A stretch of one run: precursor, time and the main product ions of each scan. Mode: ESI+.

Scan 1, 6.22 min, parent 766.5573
100.109 = 3
101.072 = 10
120.966 = 3
164.003 = 2
184.075 = 100
185.074 = 6
207.095 = 2
502.339 = 4
530.057 = 2
577.433 = 3
629.561 = 6
630.534 = 3
760.608 = 4
763.582 = 5

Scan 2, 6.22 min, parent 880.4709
189.165 = 8
246.911 = 9
286.003 = 8
289.994 = 7
305.978 = 81
306.983 = 17
347.020 = 7
446.714 = 7
575.494 = 7
720.522 = 7
735.464 = 8
778.528 = 7
878.481 = 15
880.476 = 100

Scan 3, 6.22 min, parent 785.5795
124.088 = 3
146.983 = 2
184.075 = 100
185.077 = 5
186.083 = 2
598.492 = 3
722.475 = 2
723.492 = 3
781.555 = 7
782.568 = 19
783.575 = 9

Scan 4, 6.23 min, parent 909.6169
124.089 = 42
247.168 = 100
248.169 = 36
277.114 = 13
305.983 = 17
504.365 = 15
721.476 = 19
743.398 = 16
780.542 = 25
781.545 = 19
782.565 = 23
865.298 = 18
906.491 = 32
907.488 = 30

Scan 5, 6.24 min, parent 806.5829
146.981 = 3
184.075 = 100
185.077 = 6
622.484 = 3
745.481 = 2
747.513 = 2
804.556 = 7

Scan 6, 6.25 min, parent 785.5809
184.075 = 100
185.078 = 7
598.485 = 2
599.493 = 2
722.474 = 3
723.490 = 3
781.554 = 7
782.566 = 18
783.568 = 9
785.587 = 7

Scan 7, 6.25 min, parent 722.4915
495.269 = 3
546.608 = 2
551.330 = 4
607.400 = 5
663.451 = 12
664.459 = 3
685.434 = 100
686.440 = 39
687.439 = 5

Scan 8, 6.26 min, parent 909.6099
124.087 = 11
247.170 = 100
248.169 = 33
299.184 = 10
305.981 = 25
306.985 = 10
379.379 = 12
538.971 = 11
733.495 = 12
780.561 = 10
865.307 = 10
906.493 = 20
907.494 = 13
907.591 = 14

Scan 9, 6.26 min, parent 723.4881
495.269 = 6
551.324 = 5
607.396 = 6
608.408 = 3
663.456 = 8
664.457 = 6
685.315 = 2
685.436 = 100
686.438 = 46
687.445 = 12
703.433 = 2

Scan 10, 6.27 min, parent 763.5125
101.071 = 6
184.075 = 100
185.078 = 15
186.081 = 4
759.571 = 15
760.579 = 22
761.585 = 10

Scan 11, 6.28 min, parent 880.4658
184.071 = 10
209.080 = 9
219.092 = 7
289.832 = 8
305.980 = 100
306.984 = 22
446.794 = 8
448.745 = 7
542.020 = 8
546.305 = 7
546.655 = 8
820.599 = 7
878.486 = 8
880.473 = 75

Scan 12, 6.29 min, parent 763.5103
101.071 = 9
125.001 = 3
184.075 = 100
185.077 = 14
186.080 = 4
759.572 = 14
760.581 = 29
761.585 = 12

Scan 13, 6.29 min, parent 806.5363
146.983 = 2
184.075 = 100
745.482 = 3
747.492 = 2
804.552 = 5

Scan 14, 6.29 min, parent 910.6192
124.087 = 19
125.076 = 6
247.167 = 100
248.174 = 10
283.030 = 10
305.983 = 33
504.350 = 6
597.478 = 11
685.440 = 6
780.551 = 10
866.310 = 11
906.489 = 8
908.479 = 9
908.542 = 11

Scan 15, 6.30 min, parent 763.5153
101.071 = 11
184.074 = 100
185.079 = 18
186.078 = 4
759.572 = 24
760.578 = 38
761.580 = 16

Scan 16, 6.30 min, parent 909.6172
124.090 = 13
247.167 = 100
248.167 = 14
283.021 = 8
296.097 = 5
307.974 = 5
582.581 = 5
686.430 = 6
724.515 = 5
780.553 = 12
781.562 = 9
866.300 = 6
867.283 = 5
906.539 = 6

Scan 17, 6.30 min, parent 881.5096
184.077 = 12
270.014 = 13
277.209 = 9
283.989 = 9
305.985 = 100
306.978 = 22
384.326 = 9
502.331 = 15
533.172 = 9
624.237 = 10
634.709 = 14
686.062 = 9
878.489 = 17
879.300 = 10

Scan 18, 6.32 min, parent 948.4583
184.076 = 37
286.097 = 14
486.057 = 16
597.481 = 22
598.487 = 32
721.483 = 36
723.492 = 22
747.505 = 16
780.555 = 100
781.559 = 47
782.562 = 62
788.569 = 14
883.504 = 17
948.461 = 18

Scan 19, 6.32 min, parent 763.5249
101.071 = 5
184.074 = 100
185.078 = 17
186.078 = 3
759.574 = 12
760.580 = 24
761.584 = 9

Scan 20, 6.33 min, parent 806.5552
146.982 = 6
184.075 = 100
185.079 = 7
621.482 = 3
624.495 = 3
745.471 = 5
746.474 = 3
747.488 = 2
748.494 = 3
749.520 = 3
804.542 = 7

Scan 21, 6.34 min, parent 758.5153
125.000 = 2
184.075 = 100
185.077 = 6

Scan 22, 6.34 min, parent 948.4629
184.080 = 9
518.356 = 9
597.460 = 10
597.512 = 17
698.970 = 7
721.492 = 13
723.483 = 7
779.635 = 8
780.558 = 100
781.549 = 62
782.561 = 28
804.568 = 8
806.575 = 12
948.471 = 17

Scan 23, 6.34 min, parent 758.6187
184.075 = 100
185.077 = 5

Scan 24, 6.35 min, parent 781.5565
146.983 = 10
184.075 = 100
185.079 = 5
575.505 = 9
576.508 = 5
597.486 = 20
598.490 = 8
721.479 = 19
722.474 = 9
723.491 = 5
781.553 = 28

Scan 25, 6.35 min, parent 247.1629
117.958 = 3
124.088 = 100
125.089 = 15
148.084 = 10
149.046 = 3
165.112 = 5
189.115 = 3
206.108 = 3
206.141 = 9
230.143 = 3
240.873 = 3

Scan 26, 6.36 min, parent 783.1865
146.983 = 15
184.074 = 100
185.078 = 6
575.502 = 4
597.485 = 16
598.488 = 7
600.510 = 2
721.485 = 17
722.479 = 9
723.501 = 4
780.554 = 57
781.187 = 12
781.553 = 32
783.182 = 6

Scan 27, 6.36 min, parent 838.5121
184.075 = 100
185.081 = 10
205.082 = 8
505.382 = 8
597.478 = 11
651.539 = 10
722.476 = 9
780.550 = 35
781.562 = 27
834.600 = 18
834.674 = 14
835.609 = 22
836.605 = 15
838.504 = 24

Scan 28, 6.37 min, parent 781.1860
146.983 = 9
184.075 = 100
185.077 = 3
372.104 = 4
373.103 = 3
575.508 = 5
576.499 = 2
597.487 = 21
598.489 = 5
599.503 = 3
721.482 = 16
722.477 = 7
723.476 = 3
781.184 = 25

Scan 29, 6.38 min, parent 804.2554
146.982 = 11
184.075 = 100
185.075 = 3
599.190 = 3
601.531 = 4
602.519 = 4
621.488 = 6
623.502 = 7
623.555 = 3
624.495 = 6
707.736 = 3
745.471 = 6
747.493 = 8
748.490 = 7

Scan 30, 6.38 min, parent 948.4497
263.236 = 8
306.979 = 8
501.139 = 7
517.127 = 7
597.480 = 22
721.472 = 17
722.479 = 9
723.490 = 8
780.557 = 100
781.559 = 38
782.565 = 10
783.494 = 10
806.581 = 10
831.558 = 9

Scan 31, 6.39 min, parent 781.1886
146.983 = 10
184.075 = 100
185.078 = 4
387.294 = 2
575.503 = 6
577.510 = 2
597.489 = 13
598.481 = 4
599.495 = 3
721.478 = 25
722.485 = 7
723.488 = 3
778.587 = 2
781.187 = 18

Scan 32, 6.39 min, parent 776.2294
146.983 = 54
184.076 = 24
266.996 = 18
299.063 = 26
355.071 = 61
371.105 = 39
373.100 = 21
429.089 = 22
445.121 = 27
575.507 = 25
597.486 = 54
598.488 = 39
721.480 = 100
722.484 = 27

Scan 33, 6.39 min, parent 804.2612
125.002 = 5
146.984 = 4
184.075 = 100
313.295 = 4
342.777 = 4
601.520 = 3
621.494 = 6
623.495 = 7
625.525 = 4
647.510 = 4
745.485 = 8
747.486 = 5
749.514 = 5
757.649 = 3

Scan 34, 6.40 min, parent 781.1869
86.096 = 6
146.983 = 13
184.075 = 100
185.078 = 3
465.244 = 3
575.504 = 11
576.513 = 3
597.428 = 3
597.484 = 24
598.493 = 11
721.477 = 21
722.476 = 9
723.486 = 8
781.184 = 11

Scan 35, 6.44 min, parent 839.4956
104.109 = 8
153.024 = 9
184.073 = 100
441.395 = 9
576.188 = 9
576.507 = 11
721.494 = 24
780.501 = 8
780.560 = 25
781.536 = 20
782.565 = 30
835.678 = 18
836.626 = 30
839.499 = 10

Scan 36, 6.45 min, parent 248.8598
80.948 = 18
82.946 = 8
124.088 = 100
125.089 = 23
126.090 = 6
148.087 = 14
189.111 = 5
206.148 = 10
207.132 = 6
247.168 = 4
247.247 = 6

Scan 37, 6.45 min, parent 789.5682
124.088 = 6
125.002 = 3
184.074 = 100
185.079 = 3
785.585 = 19
786.599 = 29
787.605 = 16

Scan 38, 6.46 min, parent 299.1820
162.052 = 5
168.999 = 9
173.137 = 6
184.887 = 5
253.183 = 15
299.186 = 100

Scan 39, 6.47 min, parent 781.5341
86.096 = 2
146.983 = 10
184.075 = 100
185.077 = 4
575.502 = 9
597.488 = 21
598.485 = 8
599.489 = 5
721.474 = 16
722.481 = 4
723.494 = 3

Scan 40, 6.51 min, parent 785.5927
146.984 = 5
184.075 = 100
185.078 = 6
186.078 = 2
598.494 = 3
599.496 = 2
781.561 = 7
782.569 = 17
783.567 = 9
785.593 = 17

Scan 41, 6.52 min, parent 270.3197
124.091 = 100
171.984 = 55
254.250 = 43

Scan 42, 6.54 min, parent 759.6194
184.075 = 100
185.077 = 4

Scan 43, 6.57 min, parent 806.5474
146.984 = 3
147.150 = 4
184.075 = 100
184.108 = 5
185.078 = 7
621.494 = 7
623.496 = 11
624.507 = 4
745.479 = 6
746.484 = 5
747.490 = 12
748.487 = 4
760.782 = 4
804.559 = 12

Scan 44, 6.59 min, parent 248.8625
80.947 = 12
90.976 = 5
124.088 = 100
125.092 = 24
165.112 = 7
189.111 = 3
206.138 = 3
237.893 = 3

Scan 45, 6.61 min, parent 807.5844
124.998 = 3
146.983 = 10
184.074 = 100
185.075 = 11
601.510 = 4
621.480 = 6
623.497 = 5
624.502 = 6
747.500 = 12
748.485 = 4
749.499 = 5
758.565 = 4
804.542 = 7
805.553 = 9

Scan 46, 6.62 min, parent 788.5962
184.075 = 100
185.078 = 12
186.079 = 3
286.087 = 2
784.583 = 18
785.592 = 16
786.518 = 3
786.598 = 17
786.667 = 2

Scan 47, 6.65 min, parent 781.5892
86.098 = 7
146.983 = 14
184.075 = 100
575.503 = 8
576.513 = 3
577.515 = 3
597.433 = 2
597.486 = 21
598.490 = 11
599.479 = 2
721.479 = 35
722.479 = 15
723.490 = 6
724.512 = 2

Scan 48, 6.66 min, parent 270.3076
90.959 = 52
133.976 = 46
156.993 = 50
158.191 = 67
186.220 = 100
190.001 = 69
206.934 = 54
213.119 = 62
228.069 = 35
254.140 = 75

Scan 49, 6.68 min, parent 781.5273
86.097 = 2
146.982 = 14
184.074 = 100
185.079 = 3
575.503 = 6
576.507 = 7
597.484 = 21
598.483 = 10
599.493 = 4
721.472 = 24
722.477 = 7
723.481 = 4

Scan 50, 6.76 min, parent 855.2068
282.049 = 6
341.017 = 20
355.072 = 25
356.073 = 20
357.074 = 7
371.098 = 27
372.112 = 17
373.100 = 14
429.086 = 12
445.123 = 9
446.119 = 11
503.114 = 8
504.119 = 8
855.201 = 100

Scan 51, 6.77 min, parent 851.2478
223.065 = 41
281.051 = 23
282.047 = 18
342.017 = 24
355.072 = 81
356.074 = 20
357.071 = 26
371.103 = 100
372.100 = 22
429.086 = 27
445.127 = 32
780.549 = 68
781.541 = 22
848.529 = 21

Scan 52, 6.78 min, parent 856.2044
226.955 = 27
281.055 = 18
351.092 = 15
355.078 = 30
357.069 = 29
358.821 = 16
371.107 = 27
372.098 = 14
373.111 = 49
429.876 = 13
430.090 = 17
447.117 = 17
529.160 = 17
856.204 = 100

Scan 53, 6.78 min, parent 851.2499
216.924 = 16
223.069 = 35
299.072 = 43
355.069 = 100
371.100 = 88
372.110 = 26
445.117 = 21
597.482 = 19
721.477 = 34
780.542 = 86
781.561 = 54
782.560 = 26
848.554 = 34
849.541 = 19

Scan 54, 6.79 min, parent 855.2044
193.008 = 15
206.969 = 11
223.067 = 13
285.015 = 11
356.067 = 14
356.097 = 13
357.083 = 23
371.101 = 13
372.102 = 14
379.143 = 11
431.089 = 11
445.129 = 20
736.643 = 15
855.206 = 100

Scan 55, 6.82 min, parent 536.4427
80.947 = 100
105.065 = 36
123.113 = 47
144.101 = 45
183.113 = 53
197.135 = 45
201.033 = 40
206.896 = 54
282.281 = 40
283.291 = 70
299.307 = 47
322.267 = 78
379.819 = 38
445.378 = 78

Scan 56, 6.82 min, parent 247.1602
80.948 = 10
124.088 = 100
125.090 = 9
128.965 = 3
148.083 = 4
165.114 = 12

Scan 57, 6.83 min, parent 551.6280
80.950 = 100
181.949 = 82
242.059 = 75
256.844 = 64
263.171 = 73
310.262 = 75
310.999 = 91
341.741 = 82
414.241 = 89
463.273 = 82
478.099 = 84
485.347 = 77
504.794 = 93
525.028 = 89

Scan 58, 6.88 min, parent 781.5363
146.983 = 20
184.075 = 100
323.182 = 3
465.228 = 3
575.505 = 9
576.499 = 4
597.486 = 26
598.491 = 12
599.494 = 5
721.477 = 26
722.488 = 7
723.444 = 4
723.488 = 8
724.484 = 3

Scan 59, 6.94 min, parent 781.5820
146.982 = 33
147.117 = 5
184.075 = 100
185.077 = 9
186.076 = 5
239.237 = 6
432.971 = 6
575.499 = 16
578.518 = 5
597.487 = 55
598.494 = 18
599.484 = 7
721.480 = 40
722.482 = 25

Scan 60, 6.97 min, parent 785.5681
146.979 = 4
184.075 = 100
185.078 = 11
226.955 = 3
575.513 = 3
576.511 = 3
598.494 = 5
599.494 = 3
722.472 = 6
729.488 = 4
781.556 = 24
782.562 = 27
783.453 = 3
783.570 = 12

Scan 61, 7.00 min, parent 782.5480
86.096 = 5
146.982 = 20
184.074 = 86
259.009 = 3
465.240 = 4
575.518 = 7
581.597 = 3
597.485 = 20
598.487 = 13
599.502 = 5
721.487 = 13
722.478 = 11
723.499 = 4
780.551 = 100

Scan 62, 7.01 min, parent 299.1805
232.827 = 100

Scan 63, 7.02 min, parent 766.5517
177.019 = 11
184.076 = 100
185.073 = 10
190.908 = 21
266.849 = 9
283.037 = 9
458.296 = 12
495.758 = 10
685.440 = 11
759.575 = 11
762.579 = 13
763.614 = 11
764.622 = 11
764.779 = 11

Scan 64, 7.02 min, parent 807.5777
146.984 = 40
184.075 = 100
216.923 = 13
314.853 = 13
621.489 = 12
623.497 = 49
625.505 = 14
747.486 = 17
749.512 = 25
750.548 = 13
768.679 = 12
804.546 = 27
805.574 = 18
807.572 = 71

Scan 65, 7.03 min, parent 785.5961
146.980 = 5
184.074 = 100
185.080 = 8
576.508 = 3
577.510 = 3
597.486 = 3
598.484 = 7
599.490 = 7
722.481 = 7
723.492 = 6
729.484 = 3
781.554 = 10
782.563 = 30
783.565 = 14

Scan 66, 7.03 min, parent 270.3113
98.061 = 67
186.199 = 75
233.077 = 69
267.311 = 100

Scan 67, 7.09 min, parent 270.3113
148.087 = 100
157.000 = 35
230.141 = 37

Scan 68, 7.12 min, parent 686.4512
216.927 = 88
243.960 = 36
272.967 = 34
318.227 = 34
319.222 = 33
353.239 = 40
354.266 = 42
354.853 = 35
356.772 = 42
451.008 = 33
463.246 = 36
482.980 = 40
518.261 = 44
683.452 = 100

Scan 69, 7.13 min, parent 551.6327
80.947 = 9
140.074 = 10
194.016 = 14
203.190 = 16
216.926 = 32
270.042 = 12
298.351 = 21
322.796 = 8
323.150 = 10
356.125 = 10
430.001 = 8
548.606 = 10
549.420 = 9
551.632 = 100

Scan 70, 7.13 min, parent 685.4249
80.941 = 66
190.904 = 100
326.876 = 83
369.373 = 70
405.180 = 59
407.775 = 70
429.088 = 73
438.221 = 70
456.835 = 59
476.999 = 58
527.337 = 59
569.373 = 78
662.846 = 58
683.470 = 90

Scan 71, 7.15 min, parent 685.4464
90.976 = 61
216.100 = 88
226.959 = 66
235.194 = 84
268.825 = 55
274.968 = 59
290.826 = 61
292.853 = 82
405.168 = 63
512.891 = 64
558.769 = 64
570.667 = 64
595.849 = 64
683.425 = 100

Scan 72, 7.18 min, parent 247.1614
80.947 = 4
124.049 = 3
124.088 = 100
125.089 = 13
148.088 = 9
160.116 = 2
165.112 = 9
178.005 = 2
187.991 = 2
206.145 = 6
231.139 = 2

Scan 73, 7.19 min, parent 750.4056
132.990 = 12
266.863 = 13
291.201 = 13
335.153 = 14
352.801 = 11
352.887 = 13
491.169 = 10
578.427 = 15
709.377 = 100
710.376 = 14
711.380 = 56
712.385 = 12
746.630 = 13
746.992 = 11

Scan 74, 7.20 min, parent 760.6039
184.074 = 100
185.076 = 7
758.573 = 29

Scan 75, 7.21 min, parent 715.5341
80.949 = 17
206.893 = 10
270.143 = 13
270.912 = 12
284.820 = 16
546.909 = 11
576.444 = 12
647.554 = 100
648.563 = 30
649.549 = 14
672.332 = 11
711.536 = 10
712.721 = 16
713.825 = 11

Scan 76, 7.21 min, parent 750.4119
101.070 = 9
159.003 = 8
184.077 = 8
206.896 = 9
216.919 = 10
250.173 = 8
361.274 = 9
389.913 = 10
417.934 = 9
680.638 = 8
709.378 = 100
710.381 = 69
711.375 = 44
712.373 = 10

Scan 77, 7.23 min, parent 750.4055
190.899 = 6
319.839 = 6
326.895 = 6
345.865 = 6
348.889 = 6
361.268 = 6
466.973 = 6
646.601 = 6
709.381 = 100
710.375 = 39
711.382 = 40
712.387 = 32
746.596 = 10
747.502 = 6

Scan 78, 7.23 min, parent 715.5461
175.945 = 10
197.988 = 11
216.024 = 10
218.921 = 10
226.954 = 24
264.844 = 12
285.129 = 10
295.118 = 11
374.892 = 11
408.878 = 11
505.182 = 13
647.560 = 100
648.558 = 50
658.524 = 12

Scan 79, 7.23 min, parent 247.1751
124.054 = 6
124.088 = 100
125.091 = 17
148.085 = 6
149.094 = 3
189.118 = 5
198.064 = 3
247.174 = 17

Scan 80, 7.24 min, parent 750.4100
80.948 = 8
216.927 = 5
248.887 = 9
251.091 = 5
256.821 = 5
278.178 = 5
381.186 = 4
440.124 = 4
549.236 = 5
709.284 = 6
709.379 = 100
710.376 = 31
711.378 = 50
712.381 = 23

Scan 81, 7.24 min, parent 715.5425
132.987 = 10
193.072 = 9
237.121 = 8
248.860 = 10
260.943 = 12
304.980 = 8
363.290 = 9
366.121 = 9
376.786 = 9
545.847 = 9
597.481 = 13
647.562 = 100
648.569 = 45
674.959 = 9

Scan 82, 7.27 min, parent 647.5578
208.913 = 13
216.928 = 19
235.050 = 11
258.041 = 18
273.869 = 13
284.809 = 12
316.843 = 11
326.939 = 15
344.771 = 13
355.898 = 12
481.151 = 12
497.097 = 12
645.520 = 17
647.562 = 100

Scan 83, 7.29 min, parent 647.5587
80.947 = 13
158.968 = 21
244.847 = 8
298.852 = 8
308.814 = 10
312.867 = 9
342.795 = 8
388.081 = 9
423.346 = 10
481.218 = 17
599.543 = 10
645.362 = 10
645.575 = 10
647.559 = 100

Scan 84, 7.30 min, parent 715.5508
208.901 = 12
226.953 = 14
322.859 = 8
420.894 = 7
424.121 = 7
483.204 = 7
574.971 = 7
634.753 = 6
647.559 = 100
648.570 = 40
649.565 = 13
712.427 = 10
713.094 = 6
713.379 = 8

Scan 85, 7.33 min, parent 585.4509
80.946 = 22
82.945 = 9
89.059 = 8
161.061 = 9
185.895 = 9
223.950 = 12
248.861 = 8
256.267 = 10
270.873 = 12
284.721 = 16
415.949 = 8
530.383 = 10
537.529 = 8
585.449 = 100

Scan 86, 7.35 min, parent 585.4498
80.948 = 11
166.847 = 17
169.991 = 11
175.071 = 11
236.890 = 8
351.223 = 7
383.112 = 6
394.787 = 8
411.382 = 8
416.772 = 10
420.863 = 9
470.910 = 8
483.005 = 7
585.449 = 100

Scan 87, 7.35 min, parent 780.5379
86.098 = 16
146.982 = 53
175.043 = 6
184.075 = 100
390.890 = 6
465.231 = 6
575.504 = 26
576.505 = 7
597.486 = 60
598.499 = 30
599.493 = 11
647.559 = 11
721.475 = 24
722.482 = 10

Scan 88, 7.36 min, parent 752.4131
184.075 = 40
299.026 = 4
317.058 = 4
331.145 = 7
431.107 = 4
489.184 = 8
693.353 = 14
694.359 = 6
695.338 = 8
709.381 = 100
710.382 = 52
711.378 = 44
712.387 = 14
713.389 = 9

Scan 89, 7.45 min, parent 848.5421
146.982 = 20
184.072 = 15
226.957 = 35
597.488 = 26
598.485 = 21
721.476 = 38
722.473 = 18
722.509 = 16
723.494 = 19
780.553 = 100
781.552 = 45
782.575 = 27
783.560 = 14
848.537 = 63

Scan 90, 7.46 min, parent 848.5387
146.983 = 64
184.074 = 10
252.877 = 12
597.485 = 36
598.496 = 15
599.495 = 12
721.479 = 43
722.501 = 26
723.485 = 11
780.550 = 100
781.550 = 41
782.570 = 27
783.571 = 23
848.540 = 83

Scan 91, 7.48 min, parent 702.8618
90.975 = 10
158.965 = 24
181.960 = 10
184.075 = 39
202.956 = 10
203.032 = 11
226.891 = 10
226.953 = 100
227.962 = 10
311.297 = 10
362.931 = 34
430.915 = 83
498.907 = 20
663.760 = 17

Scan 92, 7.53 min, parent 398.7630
86.097 = 12
151.106 = 16
166.068 = 18
181.026 = 22
222.006 = 13
226.921 = 12
264.904 = 17
319.193 = 26
337.209 = 100
339.219 = 14
355.217 = 20
367.876 = 16
396.775 = 13
398.764 = 12

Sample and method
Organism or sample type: Homo sapiens
MS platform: maXis
Preparation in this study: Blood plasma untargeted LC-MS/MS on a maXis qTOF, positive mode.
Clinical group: after antibiotics
Method: LC-MS/MS positive mode maXis
Material: blood plasma
Treatment: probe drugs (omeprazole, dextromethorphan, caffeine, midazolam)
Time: 005 min after dosing
Title: INN - Drug Metabolism Blood
Keywords: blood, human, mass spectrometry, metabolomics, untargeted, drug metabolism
